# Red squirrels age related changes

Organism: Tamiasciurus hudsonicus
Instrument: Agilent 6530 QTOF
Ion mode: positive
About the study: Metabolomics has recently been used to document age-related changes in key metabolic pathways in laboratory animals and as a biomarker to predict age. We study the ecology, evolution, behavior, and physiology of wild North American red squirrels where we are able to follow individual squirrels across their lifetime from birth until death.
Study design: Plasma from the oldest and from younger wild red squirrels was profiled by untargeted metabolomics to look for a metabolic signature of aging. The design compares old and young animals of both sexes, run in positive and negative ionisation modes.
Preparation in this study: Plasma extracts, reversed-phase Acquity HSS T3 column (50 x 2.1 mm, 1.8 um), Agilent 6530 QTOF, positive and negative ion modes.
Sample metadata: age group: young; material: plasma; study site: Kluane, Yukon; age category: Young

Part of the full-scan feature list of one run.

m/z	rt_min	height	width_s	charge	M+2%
431.103	8.69	5.3e3	8	-	-
429.091	8.69	3.3e3	8	-	-
212.087	8.70	5.4e3	8	-	-
773.231	8.70	5.1e3	6	1	53
752.230	8.70	1.7e3	6	2	-
269.137	8.73	4.2e3	4	1	-
213.108	8.74	3.3e3	5	-	-
211.096	8.74	2.9e3	5	-	-
181.084	8.74	2.6e3	11	-	-
225.111	8.75	2.5e3	6	-	-
223.096	8.77	2.2e3	5	-	-
143.960	8.81	2.8e3	179	-	-
218.028	8.83	2.2e3	5	-	-
211.094	8.85	2.6e3	5	1	-
437.237	8.87	7.6e3	4	1	-
432.280	8.87	3.6e3	4	1	-
415.254	8.87	3.0e3	4	-	-
184.995	8.89	2.7e3	14	-	-
241.105	8.91	3.2e3	8	-	-
238.108	8.91	2.3e3	5	-	-
201.111	8.92	1.9e3	10	-	-
168.983	8.92	1.7e3	25	-	-
126.087	9.01	2.0e3	8	-	-
144.021	9.04	1.7e3	16	-	-
126.090	9.05	2.5e3	8	-	-
125.096	9.07	8.0e3	5	-	-
199.065	9.07	1.7e3	4	-	-
366.192	9.08	7.4e3	4	1	-
241.155	9.08	4.1e3	5	-	-
97.102	9.08	2.9e3	5	-	-
161.116	9.08	1.7e3	5	-	-
285.149	9.09	8.8e3	5	1	-
349.165	9.09	1.7e3	4	-	-
719.306	9.09	1.7e3	3	-	-
235.088	9.10	3.2e3	5	2	-
433.117	9.10	1.9e3	5	1	-
184.994	9.15	2.7e3	13	-	-
217.153	9.18	1.9e3	8	-	-
184.999	9.24	2.4e3	4	-	-
144.022	9.27	1.8e3	10	-	-
144.023	9.39	1.7e3	4	-	-
143.033	9.40	2.0e3	45	-	-
212.093	9.44	2.1e3	6	-	-
311.084	9.45	3.0e3	6	-	-
311.082	9.46	2.8e3	3	-	-
184.995	9.49	3.2e3	46	-	-
144.982	9.50	1.7e3	153	-	-
225.113	9.54	2.0e3	5	-	-
459.280	9.58	2.5e3	4	1	-
481.264	9.59	7.0e3	5	-	-
476.308	9.59	3.1e3	4	1	-
181.084	9.60	2.2e3	6	-	-
237.111	9.62	2.4e3	7	-	-
211.097	9.66	1.7e3	9	-	-
121.008	9.69	1.8e3	178	-	-
126.087	9.80	2.2e3	44	-	-
215.139	9.81	2.2e3	8	-	-
253.116	9.81	1.9e3	6	-	-
269.147	9.83	1.9e3	9	1	-
116.984	9.85	1.9e3	25	-	-
143.993	9.85	1.9e3	12	-	-
241.105	9.88	1.9e3	3	-	-
144.021	9.88	1.8e3	25	-	-
195.101	9.92	2.4e3	7	-	-
126.088	9.93	2.3e3	9	-	-
210.110	9.94	2.4e3	5	-	-
186.147	10.05	2.1e3	6	-	-
322.168	10.07	2.0e3	8	-	-
128.986	10.09	2.7e3	4	-	-
199.096	10.12	2.6e3	13	-	-
126.088	10.14	2.3e3	5	-	-
227.123	10.19	1.7e3	5	-	-
126.085	10.20	2.3e3	5	-	-
143.990	10.20	2.0e3	4	-	-
503.307	10.21	2.0e3	4	1	-
525.289	10.22	6.2e3	4	-	-
520.336	10.22	2.5e3	4	1	-
163.133	10.24	8.2e3	6	1	-
107.070	10.24	2.8e3	6	-	-
207.159	10.26	4.5e3	7	-	-
197.081	10.28	2.5e3	4	-	-
220.137	10.29	3.0e3	6	-	-
142.966	10.31	4.1e3	108	-	-
195.103	10.31	2.0e3	9	-	-
184.995	10.33	3.1e3	6	-	-
184.996	10.36	2.8e3	3	-	-
207.159	10.39	6.9e3	5	1	-
131.107	10.39	2.7e3	5	-	-
73.066	10.39	1.7e3	6	-	-
194.118	10.41	2.6e3	201	-	-
170.988	10.44	2.0e3	108	-	-
191.059	10.51	2.0e3	5	-	-
122.054	10.51	1.8e3	62	-	-
191.061	10.53	2.0e3	6	-	-
207.158	10.54	5.2e3	5	-	-
131.107	10.54	2.3e3	6	-	-
73.065	10.54	2.2e3	4	-	-
143.993	10.54	2.0e3	19	-	-
126.087	10.56	2.4e3	37	-	-
129.980	10.60	1.7e3	13	-	-
169.121	10.65	2.1e3	7	-	-
227.126	10.66	3.2e3	6	-	-
143.994	10.66	1.9e3	4	-	-
184.994	10.72	3.5e3	22	-	-
299.129	10.72	3.3e3	5	-	-
497.143	10.72	3.2e3	5	1	-
143.990	10.73	1.7e3	7	-	-
144.022	10.75	1.9e3	29	-	-
186.149	10.76	2.7e3	5	-	-
564.358	10.80	2.2e3	4	1	-
223.129	10.80	2.1e3	14	-	-
569.314	10.81	4.1e3	4	1	-
233.080	10.81	4.0e3	5	-	-
143.993	10.81	1.7e3	3	-	-
179.104	10.82	7.1e3	5	1	-
285.096	10.82	5.6e3	6	-	-
83.049	10.82	3.2e3	5	-	-
285.094	10.83	4.9e3	4	-	-
475.326	10.83	1.7e3	7	-	-
171.149	10.84	5.2e3	6	1	-
193.129	10.86	2.1e3	5	-	-
144.020	10.86	1.9e3	15	-	-
337.127	10.87	3.2e3	5	-	-
127.032	10.87	1.7e3	6	-	-
315.144	10.88	3.1e3	5	-	-
247.095	10.89	6.8e3	5	1	-
170.988	10.89	1.7e3	30	-	-
283.052	10.96	3.3e3	5	-	-
245.098	10.96	2.7e3	6	-	-
208.090	10.96	2.4e3	5	-	-
135.046	10.96	2.2e3	4	-	-
135.077	10.96	2.1e3	4	-	-
180.034	10.96	2.1e3	5	-	-
143.107	10.96	1.9e3	6	-	-
431.139	10.96	1.7e3	4	-	-
206.139	10.96	8.2e3	6	1	-
227.061	10.96	7.1e3	5	1	-
284.059	10.96	6.4e3	5	1	-
415.164	10.96	4.8e3	3	1	-
268.087	10.96	4.5e3	6	-	-
233.077	10.96	4.3e3	5	1	-
97.102	10.96	4.0e3	5	-	-
421.181	10.96	3.4e3	3	-	-
153.092	10.96	3.0e3	5	-	-
603.268	10.96	2.7e3	3	1	-
125.542	10.96	2.7e3	6	-	-
203.127	10.97	3.5e3	6	-	-
126.094	10.97	2.9e3	4	-	-
129.979	11.03	1.7e3	14	-	-
246.021	11.05	2.5e3	5	-	-
189.022	11.05	1.9e3	4	-	-
251.127	11.14	2.2e3	3	-	-
144.020	11.14	1.7e3	4	-	-
218.139	11.15	3.8e3	7	-	-
224.105	11.15	3.2e3	5	-	-
169.122	11.23	2.1e3	8	-	-
149.003	11.24	3.5e3	364	-	-
151.047	11.24	2.1e3	5	-	-
209.096	11.25	5.1e3	5	1	-
215.128	11.25	1.8e3	7	-	-
237.111	11.26	3.5e3	6	-	-
169.120	11.26	2.4e3	7	-	-
155.107	11.27	5.3e3	8	-	-
168.983	11.28	2.3e3	161	-	-
109.102	11.29	1.8e3	5	-	-
195.099	11.30	8.2e3	8	1	-
613.340	11.32	2.8e3	4	-	-
318.168	11.32	2.3e3	5	-	-
140.993	11.33	1.8e3	11	-	-
186.988	11.33	1.8e3	34	-	-
201.108	11.36	2.0e3	11	-	-
116.029	11.46	3.3e3	537	-	-
143.990	11.46	1.8e3	3	-	-
229.142	11.51	6.0e3	5	1	-
207.158	11.51	1.9e3	6	-	-
184.992	11.54	4.2e3	80	-	-
126.086	11.56	2.6e3	12	-	-
157.123	11.58	8.5e3	5	1	-
139.112	11.58	8.2e3	5	1	-
209.116	11.59	2.7e3	6	-	-
223.099	11.61	2.1e3	4	-	-
170.987	11.61	1.8e3	56	-	-
123.004	11.62	1.9e3	108	-	-
429.173	11.64	2.5e3	4	-	-
144.982	11.64	1.7e3	26	-	-
143.033	11.66	2.0e3	12	-	-
186.987	11.66	1.8e3	17	-	-
374.254	11.67	4.5e3	4	1	-
223.096	11.67	2.4e3	7	-	-
231.171	11.67	2.2e3	6	-	-
144.020	11.67	1.7e3	13	-	-
267.123	11.72	2.8e3	4	-	-
93.013	11.76	2.0e3	457	-	-
340.179	11.79	2.1e3	4	2	-
144.022	11.79	1.9e3	6	-	-
143.991	11.85	2.4e3	4	-	-
190.086	11.86	4.0e3	5	-	-
213.066	11.86	3.2e3	5	-	-
212.070	11.86	2.6e3	5	-	-
191.085	11.87	5.4e3	5	1	-
144.019	11.90	1.9e3	13	-	-
183.098	11.91	2.1e3	8	-	-
140.994	11.96	1.7e3	20	-	-
143.963	11.99	4.5e3	7	-	-
143.960	12.03	4.4e3	30	-	-
361.141	12.03	2.4e3	6	-	-
186.986	12.03	1.8e3	12	-	-
144.023	12.03	1.7e3	11	-	-
129.980	12.04	1.8e3	5	-	-
267.125	12.05	3.4e3	7	-	-
143.990	12.06	2.1e3	6	-	-
209.117	12.06	1.7e3	11	-	-
223.096	12.07	1.7e3	8	-	-
186.989	12.22	1.6e3	3	-	-
362.193	12.23	2.4e3	4	2	-
167.069	12.27	2.5e3	10	-	-
149.060	12.27	1.7e3	9	-	-
129.979	12.28	1.6e3	7	-	-
143.990	12.29	2.1e3	7	-	-
551.245	12.29	1.9e3	7	1	-
227.130	12.30	2.9e3	6	1	-
209.117	12.31	6.6e3	7	1	-
223.095	12.32	4.3e3	6	-	-
183.101	12.32	1.8e3	7	-	-
251.159	12.33	2.4e3	3	1	-
142.064	12.36	1.9e3	6	-	-
140.962	12.40	1.7e3	9	-	-
188.164	12.44	3.7e3	5	-	-
319.118	12.44	2.4e3	5	-	-
437.182	12.45	2.3e3	6	-	-
195.101	12.46	8.4e3	6	1	8
155.107	12.46	5.0e3	5	1	-
144.022	12.47	1.9e3	21	-	-
129.985	12.47	1.8e3	8	-	-
170.987	12.48	1.9e3	37	-	-
140.989	12.52	2.0e3	12	-	-
144.020	12.60	1.7e3	4	-	-
143.992	12.62	2.1e3	5	-	-
129.979	12.62	2.0e3	10	-	-
121.008	12.69	2.0e3	338	-	-
144.019	12.69	1.9e3	4	-	-
142.065	12.73	1.9e3	4	-	-
140.991	12.76	1.9e3	7	-	-
269.139	12.77	2.4e3	8	1	-
143.032	12.80	2.4e3	114	-	-
129.979	12.80	2.0e3	5	-	-
277.129	12.83	2.9e3	6	-	-
173.976	12.84	1.8e3	49	-	-
129.986	12.85	1.9e3	4	-	-
97.969	12.86	6.3e3	242	-	-
175.112	12.87	4.3e3	5	1	-
477.250	12.87	4.0e3	5	1	8
140.994	12.87	1.7e3	4	-	-
535.254	12.88	1.7e3	5	1	-
144.021	12.94	2.0e3	5	-	-
140.986	12.97	1.9e3	7	-	-
142.065	12.97	1.8e3	7	-	-
131.937	12.97	1.7e3	17	-	-
157.122	12.99	2.4e3	8	-	-
139.111	12.99	2.3e3	6	1	-
197.116	13.01	2.5e3	6	-	-
245.117	13.01	1.7e3	8	-	-
129.985	13.02	1.8e3	7	-	-
140.990	13.02	2.0e3	4	-	-
144.022	13.03	1.8e3	3	-	-
166.087	13.08	4.6e3	6	-	-
186.986	13.10	2.0e3	57	-	-
535.252	13.12	2.3e3	5	1	-
283.205	13.12	2.1e3	4	-	-
477.251	13.12	1.7e3	5	1	-
207.136	13.17	2.8e3	6	-	-
140.992	13.17	1.8e3	5	-	-
355.139	13.17	1.7e3	4	-	-
314.233	13.18	4.6e3	5	-	-
185.118	13.18	4.5e3	6	-	-
409.184	13.18	3.8e3	5	1	11
193.159	13.18	1.7e3	4	-	-
144.021	13.22	1.8e3	7	-	-
140.995	13.26	2.0e3	14	-	-
140.963	13.27	1.9e3	15	-	-
129.979	13.31	2.2e3	5	-	-
166.087	13.32	6.4e3	5	-	-
181.122	13.35	2.8e3	5	-	-
203.104	13.35	2.8e3	5	-	-
144.022	13.36	1.7e3	4	-	-
399.163	13.39	5.8e3	4	1	-
143.960	13.46	5.4e3	100	-	-
200.025	13.46	2.2e3	30	-	-
173.977	13.49	1.7e3	35	-	-
129.985	13.52	1.9e3	13	-	-
129.979	13.54	1.8e3	5	-	-
389.231	13.56	2.0e3	5	-	-
125.039	13.59	1.7e3	129	-	-
361.202	13.60	6.7e3	5	1	7
253.142	13.60	2.5e3	5	-	-
186.985	13.60	2.2e3	10	-	-
383.185	13.62	2.5e3	6	1	-
142.067	13.62	1.8e3	5	-	-
140.994	13.62	2.2e3	17	-	-
127.032	13.62	1.8e3	8	-	-
143.032	13.68	2.1e3	59	-	-
223.129	13.69	1.7e3	6	-	-
237.080	13.70	1.7e3	5	-	-
422.130	13.72	2.5e3	5	2	-
223.132	13.72	2.0e3	4	-	-
276.055	13.72	2.8e3	6	-	-
230.050	13.73	7.8e3	6	1	-
151.076	13.73	5.3e3	6	-	-
136.044	13.73	3.9e3	6	-	-
287.048	13.73	3.9e3	5	1	-
235.030	13.73	3.8e3	5	-	-
139.019	13.73	2.9e3	5	-	-
189.022	13.73	2.2e3	6	-	-
190.563	13.73	2.0e3	4	-	-
339.092	13.73	2.0e3	5	-	-
380.119	13.73	1.8e3	4	-	-
277.041	13.74	6.8e3	6	-	-
253.068	13.74	2.3e3	6	-	-
289.051	13.74	2.0e3	6	-	-
209.117	13.76	2.8e3	7	-	-
180.103	13.77	2.3e3	4	-	-
171.138	13.77	2.0e3	6	-	-
194.118	13.79	2.4e3	234	-	-
143.992	13.80	2.7e3	4	-	-
243.101	13.80	2.3e3	6	-	-
129.984	13.82	2.3e3	6	-	-
134.040	13.87	1.9e3	108	-	-
140.986	13.88	1.9e3	3	-	-
225.114	13.91	2.5e3	5	-	-
185.116	13.92	1.8e3	5	-	-
144.019	13.92	2.0e3	26	-	-
140.994	13.96	2.2e3	10	-	-
140.962	13.96	2.0e3	10	-	-
200.025	13.97	1.7e3	20	-	-
142.063	13.98	1.8e3	5	-	-
479.264	14.02	2.2e3	7	1	-
537.266	14.02	2.3e3	5	1	-
170.986	14.04	1.9e3	114	-	-
211.131	14.05	5.3e3	20	1	-
261.114	14.07	1.9e3	5	-	-
200.023	14.07	1.7e3	6	-	-
142.064	14.08	2.1e3	11	-	-
132.003	14.08	1.8e3	145	-	-
131.937	14.08	1.7e3	15	-	-
129.984	14.10	2.2e3	16	-	-
283.205	14.12	3.2e3	5	-	-
517.243	14.12	2.9e3	5	1	-
173.974	14.12	1.7e3	3	-	-
459.239	14.13	2.6e3	6	1	-
140.994	14.14	1.9e3	6	-	-
441.228	14.14	1.9e3	5	1	-
140.964	14.14	1.8e3	4	-	-
337.237	14.15	2.5e3	6	1	-
711.281	14.15	1.8e3	6	1	-
451.194	14.17	2.2e3	6	-	-
129.987	14.17	1.8e3	4	-	-
140.989	14.21	2.0e3	4	-	-
140.993	14.25	2.1e3	4	-	-
422.128	14.27	1.7e3	7	2	-
173.976	14.28	1.6e3	13	-	-
241.141	14.32	2.4e3	9	-	-
144.021	14.33	1.8e3	3	-	-
223.130	14.35	3.8e3	6	-	-
237.112	14.35	3.3e3	7	-	-
248.168	14.37	7.5e3	5	-	-
139.111	14.37	2.1e3	7	-	-
142.066	14.37	1.8e3	7	-	-
179.104	14.37	2.6e3	7	-	-
231.143	14.38	1.8e3	6	-	-
129.980	14.39	1.9e3	4	-	-
127.029	14.39	1.7e3	3	-	-
713.301	14.40	2.2e3	6	1	22
168.983	14.42	3.0e3	135	-	-
129.987	14.42	2.1e3	3	-	-
143.994	14.44	2.7e3	6	-	-
127.033	14.46	1.9e3	5	-	-
144.020	14.52	2.1e3	7	-	-
213.147	14.58	3.4e3	8	-	-
142.066	14.58	2.0e3	15	-	-
143.033	14.61	2.0e3	12	-	-
143.960	14.62	6.7e3	83	-	-
113.060	14.62	5.0e3	4	1	-
173.974	14.62	1.9e3	18	-	-
129.984	14.64	2.5e3	13	-	-
214.180	14.66	2.4e3	5	-	-
268.189	14.66	2.4e3	7	-	-
253.142	14.66	2.3e3	9	-	-
236.162	14.67	1.9e3	6	-	-
263.126	14.68	3.2e3	5	-	-
140.993	14.69	2.1e3	7	-	-
475.199	14.69	1.9e3	4	1	-
132.003	14.69	1.8e3	26	-	-
241.143	14.70	2.0e3	5	-	-
223.131	14.70	1.9e3	6	-	-
221.153	14.72	1.7e3	5	-	-
239.134	14.73	1.7e3	6	-	-
199.180	14.73	2.6e3	6	-	-
144.018	14.76	1.8e3	4	-	-
358.260	14.78	8.4e3	6	1	-
113.061	14.81	5.9e3	6	1	-
